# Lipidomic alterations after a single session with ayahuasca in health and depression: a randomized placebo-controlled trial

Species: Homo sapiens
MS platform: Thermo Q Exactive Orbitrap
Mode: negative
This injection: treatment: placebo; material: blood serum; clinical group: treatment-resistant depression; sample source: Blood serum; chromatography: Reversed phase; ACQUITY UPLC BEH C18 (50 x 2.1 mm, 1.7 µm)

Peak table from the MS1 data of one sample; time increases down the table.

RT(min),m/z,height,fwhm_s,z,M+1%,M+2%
6.23,343.1760,6.3e4,34,-,-,-
6.24,216.9858,6.5e4,6,-,-,-
6.25,136.0166,7.1e4,4,-,-,-
6.25,375.1661,7.0e4,17,-,-,-
6.25,300.2627,6.6e4,14,-,-,-
6.25,113.0245,6.1e4,21,-,-,-
6.25,163.0765,6.0e4,19,-,-,-
6.25,283.1916,6.0e4,5,-,-,-
6.27,149.0094,6.2e4,9,-,-,-
6.28,817.5795,6.7e4,7,-,-,-
6.28,123.0564,6.2e4,16,-,-,-
6.29,216.9889,1.3e5,30,-,-,-
6.29,356.9769,8.9e4,29,-,-,-
6.29,225.1133,8.2e4,25,-,-,-
6.29,341.1964,6.6e4,8,-,-,-
6.29,183.0330,6.3e4,5,-,-,-
6.29,445.2428,5.9e4,4,-,-,-
6.29,197.0204,5.7e4,13,-,-,-
6.29,343.2125,5.7e4,8,-,-,-
6.30,213.1135,8.6e4,47,-,-,-
6.30,206.9804,7.5e4,46,-,-,-
6.30,257.2396,7.4e4,37,-,-,-
6.32,424.8564,9.6e4,46,-,-,-
6.32,490.8728,8.1e4,11,-,-,-
6.32,375.2023,6.0e4,9,-,-,-
6.33,141.0112,2.5e5,24,-,-,-
6.33,572.8052,7.9e4,31,-,-,-
6.33,157.0356,5.8e4,12,-,-,-
6.34,375.2935,1.0e5,6,-,-,-
6.34,251.1482,6.8e4,21,-,-,-
6.35,217.0904,1.1e5,7,-,-,-
6.35,403.3066,8.4e4,7,-,-,-
6.35,290.9059,8.4e4,47,-,-,-
6.35,389.1817,7.0e4,16,-,-,-
6.37,142.9097,7.7e4,55,-,-,-
6.37,171.0663,7.5e4,11,-,-,-
6.38,554.3465,2.8e5,9,1,27,-
6.38,216.9176,1.3e5,52,-,-,-
6.38,149.0094,6.1e4,16,-,-,-
6.39,355.0108,7.7e4,35,-,-,-
6.39,213.0769,7.0e4,7,-,-,-
6.39,472.9168,6.7e4,12,-,-,-
6.40,285.2073,8.7e4,20,-,-,-
6.42,146.9599,1.1e5,18,-,-,-
6.42,209.0043,8.7e4,53,-,-,-
6.42,226.1452,6.6e4,10,-,-,-
6.42,154.0145,6.4e4,13,-,-,-
6.42,215.1653,6.4e4,36,-,-,-
6.42,389.0766,6.2e4,11,-,-,-
6.42,189.9795,6.0e4,15,-,-,-
6.42,371.1706,5.6e4,9,-,-,-
6.43,141.0111,2.4e5,9,-,-,-
6.43,381.3373,9.0e4,23,-,-,-
6.43,147.9701,6.4e4,7,-,-,-
6.43,316.9247,6.1e4,15,-,-,-
6.44,125.9000,9.6e4,7,-,-,-
6.44,428.9150,8.2e4,41,-,-,-
6.44,287.0448,6.1e4,10,-,-,-
6.46,541.3231,1.0e5,38,-,-,-
6.46,619.3001,7.3e4,35,-,-,-
6.46,347.8782,7.2e4,26,-,-,-
6.46,508.3565,6.9e4,4,-,-,-
6.46,345.1554,6.9e4,33,-,-,-
6.46,327.2541,6.8e4,18,-,-,-
6.46,183.0329,6.8e4,5,-,-,-
6.46,216.9849,5.8e4,4,-,-,-
6.48,406.9363,7.9e4,30,-,-,-
6.48,415.2335,6.1e4,13,-,-,-
6.48,403.1971,5.8e4,7,-,-,-
6.49,219.9991,7.4e4,42,-,-,-
6.49,469.3107,6.9e4,16,-,-,-
6.49,490.8727,6.5e4,8,-,-,-
6.50,391.3161,6.9e4,10,-,-,-
6.51,475.2545,5.9e4,9,-,-,-
6.53,387.2027,1.1e5,61,-,-,-
6.53,211.9314,7.0e4,12,-,-,-
6.53,492.2462,6.7e4,15,-,-,-
6.54,217.0901,1.1e5,17,-,-,-
6.54,245.1031,7.1e4,7,-,-,-
6.54,391.3057,7.0e4,8,-,-,-
6.55,465.2798,9.4e4,5,-,-,-
6.55,173.0455,7.8e4,26,-,-,-
6.55,149.0607,7.7e4,61,-,-,-
6.55,185.0277,6.2e4,7,-,-,-
6.56,216.9851,7.3e4,19,-,-,-
6.56,375.2027,7.3e4,39,-,-,-
6.56,286.9510,5.9e4,7,-,-,-
6.56,341.1966,5.8e4,7,-,-,-
6.58,141.0111,2.3e5,10,-,-,-
6.58,229.0447,7.7e4,98,-,-,-
6.58,435.8607,6.0e4,19,-,-,-
6.58,399.2028,5.8e4,7,-,-,-
6.59,218.9632,9.5e4,11,-,-,-
6.59,336.8938,8.0e4,88,-,-,-
6.59,418.9131,6.8e4,18,-,-,-
6.59,223.7983,6.4e4,16,-,-,-
6.59,234.9286,6.2e4,38,-,-,-
6.59,209.0671,6.0e4,7,-,-,-
6.60,301.1293,6.8e4,41,-,-,-
6.60,359.2076,5.9e4,13,-,-,-
6.61,171.0663,8.3e4,22,-,-,-
6.61,311.2956,6.6e4,7,-,-,-
6.61,259.1553,6.5e4,36,-,-,-
6.61,319.0336,6.0e4,6,-,-,-
6.61,332.8836,5.9e4,12,-,-,-
6.62,237.9505,9.0e4,82,-,-,-
6.62,239.0960,7.5e4,7,-,-,-
6.62,331.1764,6.9e4,21,-,-,-
6.62,407.2821,6.5e4,7,-,-,-
6.62,375.1660,6.1e4,12,-,-,-
6.62,227.0924,5.8e4,13,-,-,-
6.64,465.3348,9.0e4,7,-,-,-
6.64,301.0776,8.3e4,24,-,-,-
6.64,113.0245,6.3e4,7,-,-,-
6.64,188.9718,6.0e4,17,-,-,-
6.65,141.0112,2.4e5,18,-,-,-
6.65,214.1896,7.3e4,7,-,-,-
6.65,175.0975,7.2e4,20,-,-,-
6.65,391.3159,7.0e4,6,-,-,-
6.65,184.0979,6.1e4,17,-,-,-
6.66,140.9720,1.3e5,45,-,-,-
6.66,142.0121,1.1e5,19,-,-,-
6.66,389.1818,8.0e4,13,-,-,-
6.67,217.0171,1.1e5,23,-,-,-
6.67,139.0231,8.9e4,78,-,-,-
6.69,344.9988,8.7e4,7,-,-,-
6.69,347.8782,6.5e4,7,-,-,-
6.69,123.0564,6.1e4,44,-,-,-
6.69,479.3234,6.1e4,10,-,-,-
6.70,401.2182,1.1e5,15,-,-,-
6.70,318.0367,9.2e4,67,-,-,-
6.71,127.0765,7.4e4,47,-,-,-
6.71,371.1706,6.8e4,21,-,-,-
6.71,298.1563,6.1e4,6,-,-,-
6.71,197.1184,6.0e4,11,-,-,-
6.72,233.9786,6.7e4,28,-,-,-
6.74,127.9965,7.0e4,24,-,-,-
6.74,465.3515,6.3e4,6,-,-,-
6.75,431.2284,8.5e4,130,-,-,-
6.75,157.9941,6.6e4,16,-,-,-
6.75,209.0671,6.0e4,6,-,-,-
6.75,512.8381,5.6e4,7,-,-,-
6.77,146.9600,1.0e5,24,-,-,-
6.77,300.2625,7.2e4,24,-,-,-
6.77,249.1496,6.4e4,22,-,-,-
6.77,361.1867,6.4e4,18,-,-,-
6.78,465.3349,1.0e5,11,-,-,-
6.78,167.0713,6.0e4,17,-,-,-
6.80,217.0137,2.8e5,16,-,-,-
6.80,137.0356,7.1e4,7,-,-,-
6.80,396.1460,7.0e4,7,-,-,-
6.80,490.8730,6.6e4,16,-,-,-
6.80,226.1451,6.5e4,7,-,-,-
6.80,331.1762,6.5e4,7,-,-,-
6.80,257.1762,6.1e4,21,-,-,-
6.81,176.9810,8.2e4,39,-,-,-
6.81,230.0281,6.5e4,28,-,-,-
6.81,213.0769,6.5e4,9,-,-,-
6.81,217.0206,6.3e4,4,-,-,-
6.81,389.2181,6.3e4,9,-,-,-
6.81,189.9796,5.8e4,5,-,-,-
6.82,406.9360,6.6e4,12,-,-,-
6.82,301.1656,6.4e4,72,-,-,-
6.82,225.1495,6.4e4,50,-,-,-
6.83,355.0106,9.3e4,31,-,-,-
6.83,206.9804,7.3e4,11,-,-,-
6.85,182.9887,6.5e4,21,-,-,-
6.85,332.8837,6.4e4,15,-,-,-
6.86,375.2935,9.0e4,9,-,-,-
6.86,217.0907,7.3e4,4,-,-,-
6.86,391.3058,6.4e4,8,-,-,-
6.86,301.0777,5.9e4,7,-,-,-
6.86,347.8782,5.6e4,3,-,-,-
6.87,146.9598,1.2e5,10,-,-,-
6.87,361.0121,1.1e5,8,-,-,-
6.87,547.2955,7.0e4,7,-,-,-
6.87,161.0455,6.4e4,18,-,-,-
6.88,214.1896,7.5e4,9,-,-,-
6.88,259.1554,7.5e4,10,-,-,-
6.90,470.2604,7.7e4,28,-,-,-
6.90,283.1916,7.5e4,53,-,-,-
6.90,619.3005,6.3e4,7,-,-,-
6.91,415.2337,7.1e4,13,-,-,-
6.92,257.2396,7.1e4,26,-,-,-
6.93,225.1134,7.8e4,42,-,-,-
6.93,171.0663,6.6e4,13,-,-,-
6.93,389.1817,6.2e4,10,-,-,-
6.95,217.0126,2.5e5,22,-,-,-
6.95,141.0624,1.2e5,8,-,-,-
6.95,125.9001,1.0e5,33,-,-,-
6.95,423.3844,8.5e4,22,-,-,-
6.95,407.2817,6.3e4,4,-,-,-
6.95,319.0338,6.3e4,14,-,-,-
6.95,389.2181,5.7e4,5,-,-,-
6.96,316.9250,6.7e4,6,-,-,-
6.96,347.8783,6.0e4,4,-,-,-
6.97,183.0047,6.3e4,18,-,-,-
6.97,223.7984,5.6e4,10,-,-,-
6.98,490.8728,9.1e4,10,-,-,-
6.98,231.0872,5.8e4,17,-,-,-
6.99,391.3159,9.2e4,19,-,-,-
6.99,512.8384,7.6e4,19,-,-,-
6.99,341.1961,5.8e4,8,-,-,-
7.01,219.9991,8.3e4,44,-,-,-
7.01,215.1652,7.0e4,43,-,-,-
7.01,213.1134,6.7e4,10,-,-,-
7.01,459.2603,5.8e4,9,-,-,-
7.02,407.2652,8.1e4,34,-,-,-
7.02,149.0094,7.6e4,24,-,-,-
7.02,457.9983,6.9e4,21,-,-,-
7.03,469.3109,7.7e4,45,-,-,-
7.04,636.3493,1.4e5,5,-,-,-
7.06,543.2294,7.9e4,4,-,-,-
7.06,393.2783,7.0e4,3,-,-,-
7.06,153.0921,6.3e4,8,-,-,-
7.07,217.0135,2.4e5,39,-,-,-
7.07,140.9863,9.7e4,64,-,-,-
7.07,361.1870,6.8e4,9,-,-,-
7.07,406.9365,6.1e4,9,-,-,-
7.07,301.1295,5.8e4,15,-,-,-
7.08,197.0821,6.4e4,10,-,-,-
7.09,178.9632,9.1e4,89,-,-,-
7.09,356.9768,8.6e4,77,-,-,-
7.09,357.1919,8.0e4,119,-,-,-
7.09,270.2521,6.5e4,19,-,-,-
7.09,197.1185,6.2e4,12,-,-,-
7.11,300.2626,7.4e4,25,-,-,-
7.11,371.1710,7.1e4,6,-,-,-
7.11,280.2364,5.9e4,13,-,-,-
7.12,157.9941,7.5e4,19,-,-,-
7.13,216.9203,9.1e4,7,-,-,-
7.13,140.9737,8.9e4,6,-,-,-
7.13,221.9994,6.9e4,19,-,-,-
7.13,311.2958,6.9e4,18,-,-,-
7.13,127.9965,6.2e4,14,-,-,-
7.13,285.1346,5.7e4,4,-,-,-
7.14,209.0043,9.5e4,22,-,-,-
7.14,161.0455,8.4e4,32,-,-,-
7.14,183.0331,7.3e4,14,-,-,-
7.14,331.1764,7.1e4,33,-,-,-
7.14,418.9133,6.5e4,16,-,-,-
7.14,435.8614,6.4e4,15,-,-,-
7.16,465.2798,1.3e5,7,-,-,-
7.16,407.2822,9.0e4,25,-,-,-
7.16,327.2542,7.3e4,12,-,-,-
7.16,211.9314,7.0e4,17,-,-,-
7.16,390.2948,6.9e4,10,-,-,-
7.16,465.5741,6.0e4,39,-,-,-
7.16,316.9249,6.0e4,7,-,-,-
7.16,157.0356,6.0e4,14,-,-,-
7.17,165.0557,6.1e4,13,-,-,-
7.17,197.0204,6.1e4,17,-,-,-
7.17,223.0282,5.7e4,8,-,-,-
7.18,290.1690,5.7e4,9,-,-,-
7.19,253.1445,6.6e4,9,-,-,-
7.19,294.1793,5.8e4,7,-,-,-
7.21,213.1134,6.9e4,6,-,-,-
7.21,131.0614,6.7e4,54,-,-,-
7.21,391.3056,5.9e4,16,-,-,-
7.22,141.0113,2.4e5,30,-,-,-
7.22,142.9098,6.5e4,16,-,-,-
7.24,580.3622,2.7e5,12,-,-,-
7.24,522.2393,6.1e4,9,-,-,-
7.24,375.2936,5.8e4,23,-,-,-
7.24,428.9151,5.7e4,10,-,-,-
7.25,223.7983,6.6e4,10,-,-,-
7.25,572.8049,6.5e4,16,-,-,-
7.25,325.3113,5.9e4,4,-,-,-
7.27,116.0798,6.7e4,14,-,-,-
7.27,298.1565,6.3e4,36,-,-,-
7.28,248.0800,1.1e5,99,-,-,-
7.28,476.9846,6.9e4,19,-,-,-
7.29,365.8887,8.5e4,51,-,-,-
7.29,465.3349,8.3e4,14,-,-,-
7.29,283.1554,6.0e4,7,-,-,-
7.30,581.3657,9.0e4,13,-,-,-
7.30,208.0980,7.2e4,4,-,-,-
7.30,195.0855,6.6e4,5,-,-,-
7.30,418.9131,6.6e4,5,-,-,-
7.30,406.9362,6.6e4,19,-,-,-
7.30,375.2025,6.5e4,12,-,-,-
7.30,286.9507,6.3e4,30,-,-,-
7.30,389.1823,6.2e4,6,-,-,-
7.30,412.8738,6.0e4,19,-,-,-
7.32,316.9249,8.8e4,10,-,-,-
7.32,372.8657,7.8e4,8,-,-,-
7.32,301.1294,7.0e4,11,-,-,-
7.32,184.0980,6.8e4,10,-,-,-
7.32,216.9848,6.6e4,4,-,-,-
7.32,508.8128,6.2e4,14,-,-,-
7.33,243.1602,9.4e4,64,-,-,-
7.33,113.0608,8.6e4,42,-,-,-
7.33,123.0564,8.4e4,7,-,-,-
7.33,154.0146,7.6e4,6,-,-,-
7.33,333.1555,7.5e4,36,-,-,-
7.33,163.0764,6.0e4,17,-,-,-
7.33,227.0923,6.0e4,10,-,-,-
7.34,412.9503,6.3e4,24,-,-,-
7.35,216.9886,9.8e4,10,-,-,-
7.35,249.1497,8.0e4,34,-,-,-
7.35,345.1555,7.7e4,33,-,-,-
7.35,424.8565,6.6e4,20,-,-,-
7.35,550.8398,6.5e4,7,-,-,-
7.35,291.0076,6.3e4,13,-,-,-
7.35,149.0094,6.1e4,11,-,-,-
7.35,343.1762,5.9e4,14,-,-,-
7.35,457.9981,5.6e4,8,-,-,-
7.38,394.9811,7.4e4,10,-,-,-
7.39,209.0672,6.1e4,13,-,-,-
7.40,257.1031,8.0e4,59,-,-,-
7.40,313.2389,6.1e4,6,-,-,-
7.40,211.9315,6.1e4,4,-,-,-
7.42,375.1660,7.2e4,46,-,-,-
7.43,141.0624,1.3e5,22,-,-,-
7.43,245.1030,7.4e4,11,-,-,-
7.43,319.0338,7.1e4,12,-,-,-
7.43,253.1444,6.9e4,11,-,-,-
7.43,231.0873,6.5e4,19,-,-,-
7.43,298.2468,6.2e4,28,-,-,-
7.43,303.1451,5.8e4,37,-,-,-
7.44,136.8630,9.6e4,74,-,-,-
7.44,183.0331,8.4e4,7,-,-,-
7.44,113.0245,7.4e4,24,-,-,-
7.44,257.2395,6.6e4,10,-,-,-
7.44,142.9097,5.9e4,11,-,-,-
7.44,122.0248,5.8e4,7,-,-,-
7.45,420.2969,9.4e4,5,-,-,-
7.45,532.9819,8.0e4,13,-,-,-
7.45,569.2225,7.3e4,8,-,-,-
7.45,336.9520,7.2e4,29,-,-,-
7.45,390.2949,6.6e4,10,-,-,-
7.45,614.9844,6.6e4,22,-,-,-
7.45,223.0278,6.4e4,8,-,-,-
7.47,616.3262,1.3e5,18,-,-,-
7.47,216.9190,1.2e5,15,-,-,-
7.47,146.9598,9.8e4,4,-,-,-
7.47,209.0043,9.1e4,35,-,-,-
7.48,141.0112,2.4e5,24,-,-,-
7.48,125.0432,9.9e4,35,-,-,-
7.48,234.9758,9.4e4,30,-,-,-
7.48,229.0447,7.5e4,10,-,-,-
7.48,184.0980,5.9e4,7,-,-,-
7.49,219.9992,7.8e4,13,-,-,-
7.49,183.0048,7.2e4,24,-,-,-
7.49,461.2392,6.6e4,9,-,-,-
7.49,351.2205,6.5e4,23,-,-,-
7.49,285.1345,6.4e4,9,-,-,-
7.50,490.8729,6.6e4,21,-,-,-
7.50,214.1895,6.3e4,6,-,-,-
7.51,141.0610,1.3e5,36,-,-,-
7.51,300.2627,6.8e4,21,-,-,-
7.51,378.9849,6.2e4,16,-,-,-
7.53,145.0870,8.2e4,45,-,-,-
7.53,175.0975,7.0e4,40,-,-,-
7.53,226.1449,6.7e4,11,-,-,-
7.53,201.0306,6.2e4,15,-,-,-
7.54,431.2286,7.4e4,7,-,-,-
7.54,435.8609,6.8e4,17,-,-,-
7.55,269.0132,7.6e4,7,-,-,-
7.56,470.2606,8.9e4,24,-,-,-
7.56,364.9279,6.0e4,10,-,-,-
7.58,125.9001,1.0e5,19,-,-,-
7.59,233.9786,9.9e4,51,-,-,-
7.59,343.1759,5.8e4,7,-,-,-
7.59,522.2391,5.7e4,18,-,-,-
7.60,127.0765,8.1e4,26,-,-,-
7.60,391.3158,6.3e4,8,-,-,-
7.60,213.0770,6.2e4,20,-,-,-
7.60,149.0094,6.2e4,16,-,-,-
7.61,140.9735,1.2e5,21,-,-,-
7.61,146.9598,1.1e5,11,-,-,-
7.61,217.0900,9.3e4,25,-,-,-
7.61,357.1918,7.9e4,10,-,-,-
7.61,445.2435,6.6e4,14,-,-,-
7.61,185.0278,6.5e4,9,-,-,-
7.63,259.1553,8.2e4,36,-,-,-
7.63,293.9456,6.3e4,7,-,-,-
7.64,261.1344,5.6e4,10,-,-,-
7.65,229.1079,7.4e4,90,-,-,-
7.65,406.9364,6.7e4,22,-,-,-
7.66,408.8697,8.8e4,50,-,-,-
7.66,396.1463,8.0e4,7,-,-,-
7.66,508.8131,7.1e4,10,-,-,-
7.66,123.0565,6.4e4,9,-,-,-
7.66,243.1964,6.4e4,9,-,-,-
7.66,305.1607,5.8e4,10,-,-,-
7.68,376.8915,8.1e4,9,-,-,-
7.68,469.3115,7.2e4,19,-,-,-
7.69,141.0112,2.4e5,16,-,-,-
7.69,217.0875,1.1e5,35,-,-,-
7.69,285.2074,8.0e4,75,-,-,-
7.69,153.0921,7.6e4,31,-,-,-
7.69,375.1663,7.6e4,22,-,-,-
7.69,157.9942,7.2e4,34,-,-,-
7.70,117.0558,1.1e5,34,-,-,-
7.70,154.0145,7.6e4,13,-,-,-
7.70,215.1652,6.2e4,26,-,-,-
7.70,161.0456,6.2e4,5,-,-,-
7.70,332.8840,6.1e4,21,-,-,-
7.70,510.3289,5.8e4,7,-,-,-
